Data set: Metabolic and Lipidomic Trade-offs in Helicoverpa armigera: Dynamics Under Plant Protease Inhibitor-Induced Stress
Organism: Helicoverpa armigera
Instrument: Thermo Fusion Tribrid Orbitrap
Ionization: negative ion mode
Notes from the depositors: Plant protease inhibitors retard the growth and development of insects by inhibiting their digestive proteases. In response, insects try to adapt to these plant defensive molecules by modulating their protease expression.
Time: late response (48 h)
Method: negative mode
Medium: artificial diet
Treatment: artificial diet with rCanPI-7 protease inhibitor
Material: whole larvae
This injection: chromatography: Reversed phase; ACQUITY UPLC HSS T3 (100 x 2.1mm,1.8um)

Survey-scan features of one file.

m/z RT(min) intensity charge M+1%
249.1539 2.30 1.1e4 - -
479.2960 2.33 8.5e4 - -
602.3213 2.33 3.2e4 - -
997.5589 2.33 3.1e4 1 56
564.4063 2.33 3.0e4 - -
606.3409 2.33 2.3e4 - -
564.2535 2.33 2.3e4 - -
369.2208 2.33 1.2e4 - -
803.4759 2.33 9.8e3 - -
975.5494 2.36 9.2e4 1 56
846.5649 2.36 4.8e4 1 58
560.2446 2.36 4.0e4 - -
483.2721 2.36 3.9e4 1 30
546.2730 2.36 3.4e4 - -
621.2028 2.36 1.3e4 - -
1079.5762 2.36 1.1e4 - -
476.2485 2.39 1.0e5 - -
564.3818 2.39 7.9e4 - -
477.2460 2.39 2.7e4 - -
505.2600 2.39 1.7e4 - -
888.6122 2.39 1.5e4 - -
476.3178 2.42 8.2e4 - -
962.5723 2.42 5.9e4 1 56
426.2697 2.42 3.6e4 1 34
468.3360 2.42 3.1e4 1 36
407.2666 2.42 2.8e4 - -
404.8635 2.42 1.8e4 - -
409.7448 2.42 1.7e4 - -
867.5694 2.42 1.4e4 1 73
476.3925 2.42 1.3e4 - -
407.3184 2.45 5.9e4 1 31
407.2717 2.45 5.9e4 - -
408.3094 2.45 4.7e4 - -
777.5781 2.45 4.6e4 1 44
408.3068 2.45 4.5e4 - -
521.2864 2.45 3.5e4 - -
543.3297 2.45 3.1e4 - -
733.4868 2.45 2.1e4 - -
497.2898 2.45 1.8e4 - -
855.5714 2.45 1.8e4 - -
594.2286 2.45 1.7e4 - -
492.3092 2.48 7.6e4 1 36
906.5626 2.48 7.5e4 - -
783.5367 2.48 7.1e4 1 57
596.3359 2.48 6.6e4 1 31
994.6161 2.48 4.5e4 - -
1004.6192 2.48 4.3e4 1 69
930.5867 2.48 4.2e4 1 48
535.2070 2.48 2.8e4 - -
531.3210 2.48 2.5e4 - -
547.3070 2.48 2.4e4 - -
701.4778 2.48 2.2e4 1 56
537.2523 2.48 2.0e4 - -
541.3147 2.48 2.0e4 - -
779.4694 2.48 1.8e4 1 47
734.4899 2.48 1.7e4 - -
491.2547 2.48 1.6e4 - -
340.2503 2.48 1.5e4 - -
553.2191 2.48 1.5e4 - -
508.3038 2.48 1.5e4 - -
530.3361 2.48 1.2e4 - -
599.3612 2.48 1.1e4 - -
505.2237 2.48 1.0e4 - -
552.2178 2.51 4.8e4 1 29
485.3000 2.51 4.1e4 1 52
533.3374 2.51 3.5e4 1 31
837.5757 2.51 2.2e4 1 71
485.3098 2.51 2.1e4 - -
486.3026 2.51 1.4e4 - -
469.2510 2.51 1.3e4 - -
536.2208 2.51 1.2e4 - -
490.2163 2.51 9.7e3 - -
485.2629 2.54 8.0e4 - -
564.2793 2.54 2.1e4 - -
337.2063 2.56 1.5e4 - -
623.3221 2.59 4.4e4 1 34
284.2240 2.59 3.6e4 1 16
747.5021 2.59 1.1e4 - -
464.2800 2.62 6.3e4 1 31
907.5662 2.62 3.8e4 1 32
504.2738 2.62 2.1e4 1 34
640.3550 2.62 9.9e3 - -
829.5789 2.62 9.3e3 - -
1043.5367 2.65 3.3e4 1 48
974.5500 2.65 2.2e4 - -
417.2863 2.65 1.9e4 1 27
585.3064 2.65 1.8e4 - -
574.2568 2.65 1.7e4 1 31
476.3300 2.65 1.7e4 - -
1062.6026 2.65 1.5e4 - -
381.3018 2.65 1.2e4 - -
479.3718 2.65 1.1e4 - -
816.4882 2.65 1.0e4 - -
564.3961 2.65 9.8e3 - -
343.2861 2.68 5.5e4 1 27
1131.5892 2.68 5.3e4 1 48
606.2375 2.68 5.2e4 1 28
857.5735 2.68 2.2e4 - -
1021.5547 2.68 1.4e4 1 53
419.3023 2.68 1.1e4 - -
